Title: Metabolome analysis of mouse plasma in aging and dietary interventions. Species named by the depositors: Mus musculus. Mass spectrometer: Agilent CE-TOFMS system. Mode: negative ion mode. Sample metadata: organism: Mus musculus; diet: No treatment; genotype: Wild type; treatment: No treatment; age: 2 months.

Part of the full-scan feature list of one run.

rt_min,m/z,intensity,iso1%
8.14,119.313,3.2e4,-
8.17,59.428,3.1e4,-
8.19,119.503,2.0e4,-
8.26,119.301,3.2e4,-
8.26,119.326,3.0e4,-
8.27,59.281,5.3e4,-
8.27,59.392,3.6e4,-
8.28,59.307,4.5e4,-
8.28,59.541,2.0e4,-
8.30,59.456,2.5e4,-
8.30,119.516,1.8e4,-
8.38,119.440,2.5e4,-
8.39,59.428,2.9e4,-
8.40,59.478,2.4e4,-
8.41,119.301,3.2e4,-
8.44,105.021,3.1e4,-
8.50,59.392,3.1e4,-
8.52,59.428,2.9e4,-
8.52,59.541,2.0e4,-
8.53,119.516,1.9e4,-
8.56,96.983,1.5e4,-
8.59,119.529,1.7e4,-
8.60,59.653,1.4e4,-
8.66,59.541,2.0e4,-
8.66,59.626,1.6e4,-
8.67,119.503,1.9e4,-
8.71,119.313,3.1e4,-
8.73,59.281,5.3e4,-
8.75,94.988,3.7e4,-
8.76,70.946,2.9e4,-
8.78,72.941,2.8e4,-
8.80,61.989,8.1e4,-
8.82,119.301,3.3e4,-
8.82,59.518,2.3e4,-
8.85,59.281,5.5e4,-
8.85,59.308,4.7e4,-
8.85,105.018,4.1e4,-
8.87,59.626,1.6e4,-
8.88,59.428,3.0e4,-
8.88,59.456,2.7e4,-
8.89,59.393,3.5e4,-
8.91,59.231,7.0e4,-
8.93,119.275,4.3e4,-
8.93,59.348,3.9e4,-
8.98,96.959,9.4e4,-
8.98,194.929,5.6e4,-
9.03,119.479,2.1e4,-
9.07,119.516,1.9e4,-
9.08,119.326,3.2e4,-
9.09,119.243,4.6e4,-
9.09,59.478,2.6e4,-
9.09,88.987,1.6e4,-
9.12,119.301,3.4e4,-
9.17,119.516,1.9e4,-
9.21,119.479,2.1e4,-
9.22,59.393,3.4e4,-
9.22,59.428,3.0e4,-
9.22,59.456,2.6e4,-
9.22,60.994,2.3e4,-
9.24,59.281,5.5e4,-
9.31,59.509,2.4e4,-
9.37,119.237,4.5e4,-
9.37,119.326,3.2e4,-
9.38,119.269,4.2e4,-
9.38,119.301,3.3e4,-
9.49,119.237,4.6e4,-
9.49,119.269,4.1e4,-
9.49,119.313,3.4e4,-
9.50,60.994,2.4e4,-
9.59,59.070,3.4e5,-
9.60,119.440,2.4e4,-
9.61,60.998,2.4e4,-
9.62,59.393,3.3e4,-
9.65,59.478,2.5e4,-
9.67,119.243,4.6e4,-
9.67,59.648,1.5e4,-
9.70,119.237,4.7e4,-
9.70,119.269,4.1e4,-
9.70,119.301,3.3e4,-
9.71,59.626,1.7e4,-
9.74,60.994,2.4e4,-
9.76,59.293,5.4e4,-
9.76,59.428,2.9e4,-
9.78,119.301,3.4e4,-
9.79,119.326,3.2e4,-
9.80,119.517,2.0e4,-
9.83,119.479,2.6e4,-
9.99,60.998,2.4e4,-
10.03,119.243,4.6e4,-
10.06,105.018,4.3e4,-
10.06,119.301,3.4e4,-
10.09,173.009,1.4e4,-
10.11,119.269,4.1e4,-
10.23,59.478,2.6e4,-
10.24,209.012,1.3e5,-
10.24,419.029,4.5e4,20
10.24,119.440,2.3e4,-
10.24,59.608,1.6e4,-
10.29,191.020,1.4e5,-
10.29,59.456,2.6e4,-
10.33,119.275,4.1e4,-
10.33,59.393,3.3e4,-
10.33,119.517,1.9e4,-
10.35,59.478,2.4e4,-
10.36,59.509,2.2e4,-
10.37,119.269,4.0e4,-
10.39,119.237,4.5e4,-
10.43,59.577,2.0e4,-
10.44,119.301,3.3e4,-
10.46,59.281,5.5e4,-
10.48,59.428,2.9e4,-
10.48,119.479,2.7e4,-
10.52,60.994,2.4e4,-
10.64,119.237,4.6e4,-
10.65,133.011,4.7e4,-
10.69,119.302,3.4e4,-
10.69,117.018,2.1e4,-
10.72,59.541,2.0e4,-
10.74,59.456,2.7e4,-
10.76,59.478,2.4e4,-
10.77,119.269,4.1e4,-
10.77,119.313,3.4e4,-
10.77,60.998,2.4e4,-
10.79,119.440,2.6e4,-
10.82,119.503,2.1e4,-
10.86,59.308,4.6e4,-
10.86,59.608,1.7e4,-
10.94,119.237,4.6e4,-
10.94,59.590,2.2e4,-
10.95,119.326,3.2e4,-
10.96,119.301,3.4e4,-
10.98,60.994,2.5e4,-
10.98,59.509,2.3e4,-
11.02,59.393,3.3e4,-
11.02,119.517,1.9e4,-
11.06,59.293,5.4e4,-
11.06,59.478,2.6e4,-
11.14,119.313,3.3e4,-
11.16,59.456,2.6e4,-
11.21,119.441,2.4e4,-
11.22,59.308,4.6e4,-
11.25,119.237,4.7e4,-
11.25,119.326,3.2e4,-
11.27,59.293,5.4e4,-
11.28,119.301,3.3e4,-
11.37,96.969,1.0e5,-
11.37,194.947,4.1e4,-
11.37,292.919,2.8e4,-
11.41,59.366,3.9e4,-
11.43,119.517,1.9e4,-
11.44,59.308,4.6e4,-
11.46,119.237,4.7e4,-
11.48,59.541,2.0e4,-
11.50,59.281,5.5e4,-
11.50,59.393,3.3e4,-
11.50,59.428,3.0e4,-
11.61,59.339,4.3e4,-
11.61,119.314,3.4e4,-
11.61,119.517,2.0e4,-
11.71,119.301,3.4e4,-
11.71,59.456,2.6e4,-
11.72,59.393,3.3e4,-
11.72,119.479,2.1e4,-
11.77,59.509,2.4e4,-
11.81,119.440,2.4e4,-
11.86,59.281,5.4e4,-
11.93,119.504,2.0e4,-
11.95,59.330,4.3e4,-
11.96,59.456,2.6e4,-
12.01,60.994,1.5e5,-
12.04,119.326,3.0e4,-
12.04,59.509,2.3e4,-
12.10,59.428,2.9e4,-
12.16,59.293,5.5e4,-
12.20,119.243,4.6e4,-
12.21,119.504,2.1e4,-
12.24,59.393,3.3e4,-
12.25,119.440,2.7e4,-
12.26,59.348,3.9e4,-
12.27,119.237,4.5e4,-
12.27,119.275,4.3e4,-
12.27,119.313,3.4e4,-
12.29,59.428,3.2e4,-
12.31,59.478,2.5e4,-
12.32,119.243,4.6e4,-
12.36,59.281,5.4e4,-
12.36,119.479,2.2e4,-
12.39,112.987,3.0e4,-
12.42,59.070,3.4e5,-
12.42,119.326,3.2e4,-
12.52,59.392,3.2e4,-
12.53,119.440,2.3e4,-
12.53,60.994,2.3e4,-
12.54,119.479,2.1e4,-
12.58,87.009,1.7e4,-
12.60,105.021,3.6e4,-
12.65,59.070,3.4e5,-
12.65,119.275,4.2e4,-
12.66,59.281,5.5e4,-
12.68,119.326,3.2e4,-
